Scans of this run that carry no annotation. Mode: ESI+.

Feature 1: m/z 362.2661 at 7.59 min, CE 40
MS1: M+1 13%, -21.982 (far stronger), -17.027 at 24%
m/z:
56.965 84.960 90.977 131.038 136.062 158.964 179.003 215.048 215.085 226.952 253.075 271.086 279.053 297.065 300.964 349.166 362.269
rel. int.:
4 2 50 2 2 28 2 2 6 21 6 2 2 7 3 2 100

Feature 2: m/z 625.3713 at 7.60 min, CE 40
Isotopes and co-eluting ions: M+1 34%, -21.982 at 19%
m/z:
300.939 300.980 625.370
rel. int.:
5 11 100

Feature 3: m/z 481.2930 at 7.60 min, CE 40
m/z:
84.960 90.977 96.900 119.086 157.151 188.045 260.991 282.906 300.964 449.341 463.282
rel. int.:
14 25 13 27 12 29 12 17 100 22 25

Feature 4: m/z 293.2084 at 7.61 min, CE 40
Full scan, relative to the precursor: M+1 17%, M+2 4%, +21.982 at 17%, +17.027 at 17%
m/z:
90.977 156.954 215.787 215.815 293.208
rel. int.:
1 1 1 2 100

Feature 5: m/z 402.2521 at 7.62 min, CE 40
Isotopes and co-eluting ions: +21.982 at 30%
m/z:
56.966 84.960 86.097 90.977 97.968 98.975 130.018 148.028 283.194 285.208 295.195 313.205 314.209 326.236 327.221 331.216 343.213 356.249 402.253
rel. int.:
21 5 2 5 5 4 5 6 13 2 20 67 5 5 4 13 2 3 100

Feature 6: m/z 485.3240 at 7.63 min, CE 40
m/z:
53.900 53.902 53.923 53.927 53.930 214.246 214.273 300.972 307.945 410.189 453.368 471.382
rel. int.:
18 17 27 66 54 79 100 49 13 15 92 16

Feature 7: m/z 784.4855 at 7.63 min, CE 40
m/z:
60.081 86.097 124.938 125.000 142.948 146.982 184.073 461.203 725.498
rel. int.:
4 24 21 16 6 8 100 46 4

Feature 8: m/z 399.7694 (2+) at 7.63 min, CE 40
m/z:
56.966 57.071 71.074 86.097 95.086 125.000 163.015 184.074 214.643 313.205 319.195 320.198 321.210 322.215 337.204 338.209 339.221 340.224 353.238 419.256 478.329 479.332
rel. int.:
22 6 7 61 6 20 24 9 21 14 24 17 67 13 17 15 100 16 9 6 90 37

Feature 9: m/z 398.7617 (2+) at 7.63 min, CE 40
m/z:
56.966 57.070 64.978 71.074 86.097 95.086 125.000 163.015 184.074 194.936 262.923 313.205 319.194 320.198 321.210 337.205 338.207 339.221 351.220 419.255 478.329 479.332
rel. int.:
17 6 14 10 55 7 22 22 7 7 15 16 90 15 23 63 11 37 6 8 100 19

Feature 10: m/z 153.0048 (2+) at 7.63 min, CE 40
m/z:
56.966 70.981 88.953 88.991 104.948 106.964 120.979 121.029 139.042
rel. int.:
10 14 100 5 4 14 3 4 7

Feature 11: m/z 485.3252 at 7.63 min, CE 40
m/z:
53.900 53.902 53.923 53.927 53.930 64.978 82.945 90.977 300.957 453.304 453.372 471.384
rel. int.:
37 21 32 100 61 25 17 20 64 17 91 22

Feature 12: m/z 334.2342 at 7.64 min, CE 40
m/z:
56.966 64.978 81.070 90.977 178.085 262.146 263.987 280.158 300.966 302.142 303.142 316.226 321.226 334.234
rel. int.:
3 2 2 8 3 2 2 14 5 5 2 4 3 100

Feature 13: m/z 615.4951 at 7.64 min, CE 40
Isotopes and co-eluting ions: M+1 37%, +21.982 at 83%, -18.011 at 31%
m/z:
81.071 178.939 245.878 300.967 615.493
rel. int.:
3 2 3 6 100

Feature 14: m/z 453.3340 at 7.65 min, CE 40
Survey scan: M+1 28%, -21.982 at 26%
m/z:
95.086 161.098 188.045 300.963 301.925 453.333
rel. int.:
1 1 9 2 1 100

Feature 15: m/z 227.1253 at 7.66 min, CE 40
m/z:
90.977 158.964 227.124
rel. int.:
100 18 18

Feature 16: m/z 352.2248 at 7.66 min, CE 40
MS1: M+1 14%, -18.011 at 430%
m/z:
55.055 56.965 80.948 88.895 90.977 126.076 158.964 194.115 216.924 228.090 236.104 236.127 250.143 278.172 280.160 283.911 300.974 313.233 320.197 321.211 338.209 339.221
rel. int.:
9 25 26 8 35 8 9 10 9 10 54 7 8 15 11 13 51 9 38 63 31 100

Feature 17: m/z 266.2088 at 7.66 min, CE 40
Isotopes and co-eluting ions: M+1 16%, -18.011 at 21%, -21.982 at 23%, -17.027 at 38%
m/z:
55.055 84.960 95.086 98.984 133.101 152.025 197.967 266.209
rel. int.:
1 1 2 1 1 1 1 100

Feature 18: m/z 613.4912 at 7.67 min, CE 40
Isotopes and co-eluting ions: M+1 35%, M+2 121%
m/z:
217.047 300.925 300.986 318.240 339.653
rel. int.:
46 51 71 100 32

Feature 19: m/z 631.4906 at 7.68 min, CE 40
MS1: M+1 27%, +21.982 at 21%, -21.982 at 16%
m/z:
300.976 452.135 631.492
rel. int.:
8 3 100

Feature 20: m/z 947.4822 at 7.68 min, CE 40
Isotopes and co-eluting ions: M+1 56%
m/z:
91.109 112.102 286.990 291.001 300.960 392.674 461.201 480.780 734.264 879.495
rel. int.:
6 6 100 7 27 7 6 6 6 74

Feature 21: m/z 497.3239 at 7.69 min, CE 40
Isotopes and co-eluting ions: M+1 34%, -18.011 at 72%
m/z:
64.978 86.097 90.977 156.954 184.073 214.752 300.939 300.978 361.233 479.311 497.322
rel. int.:
2 1 2 4 3 19 3 3 2 3 100

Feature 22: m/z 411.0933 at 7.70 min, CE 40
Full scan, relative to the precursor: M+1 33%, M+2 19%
m/z:
300.944 300.988 411.094
rel. int.:
1 1 100

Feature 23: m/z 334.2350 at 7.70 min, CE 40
m/z:
53.068 56.965 62.983 77.887 90.977 109.930 224.097 235.131 242.107 252.131 280.159 300.967 321.227 332.188 334.233
rel. int.:
2 4 2 2 9 2 3 3 5 2 7 5 5 2 100

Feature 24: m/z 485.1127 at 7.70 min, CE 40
m/z:
53.900 53.923 53.927 53.930 64.978 90.977 215.044 215.069 300.948 300.990 452.356 453.371 471.377 485.113
rel. int.:
3 2 10 8 2 3 4 20 5 4 6 13 5 100

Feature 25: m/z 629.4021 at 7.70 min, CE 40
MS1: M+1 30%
m/z:
67.055 81.071 270.901 300.942 300.987 324.962 367.283 537.674 629.400
rel. int.:
5 7 4 10 9 4 5 5 100

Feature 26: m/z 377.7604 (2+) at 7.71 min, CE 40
m/z:
56.966 57.071 69.034 71.086 81.070 85.029 85.101 97.029 98.976 111.044 158.997 241.644 283.194 296.734 300.978 313.212 336.221 345.240 354.231 377.761 398.274 710.093
rel. int.:
7 13 3 6 2 4 4 5 9 4 5 4 8 3 7 5 4 10 4 100 3 4

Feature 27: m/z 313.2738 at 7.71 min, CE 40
m/z:
57.071 73.048 91.058 265.020 266.999 267.999 281.051 283.030 284.031 297.046 299.062 300.062 313.273
rel. int.:
4 8 5 5 19 3 12 25 5 6 100 20 12

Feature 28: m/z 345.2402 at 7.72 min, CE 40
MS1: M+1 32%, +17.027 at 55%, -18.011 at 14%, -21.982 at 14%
m/z:
59.922 84.960 205.915 300.940 300.981 313.040 313.176 313.214 345.241
rel. int.:
1 1 1 2 4 1 1 5 100

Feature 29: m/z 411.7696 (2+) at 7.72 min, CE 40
m/z:
86.097 109.065 214.443 214.479 214.519 214.552 221.605 221.626 300.967 319.195 321.209 337.205 339.222 380.208 502.330 504.344
rel. int.:
54 38 29 100 69 30 44 42 48 85 42 47 36 34 43 40

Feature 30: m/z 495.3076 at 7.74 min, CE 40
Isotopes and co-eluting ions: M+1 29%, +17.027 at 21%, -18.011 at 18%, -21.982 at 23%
m/z:
55.032 74.978 90.977 96.090 97.950 104.108 166.096 184.074 225.250 290.926 300.954 463.376 495.304
rel. int.:
3 3 4 3 3 5 3 4 4 3 8 3 100

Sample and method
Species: Triticum aestivum
MS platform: Thermo Q Exactive HF-X Orbitrap
Strain: Zhengmai 7698
Method: positive polarity, C18
Material: grain
Extract: 80% methanol
Run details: sample source: wheat grains; cultivar: ZM7698
Title: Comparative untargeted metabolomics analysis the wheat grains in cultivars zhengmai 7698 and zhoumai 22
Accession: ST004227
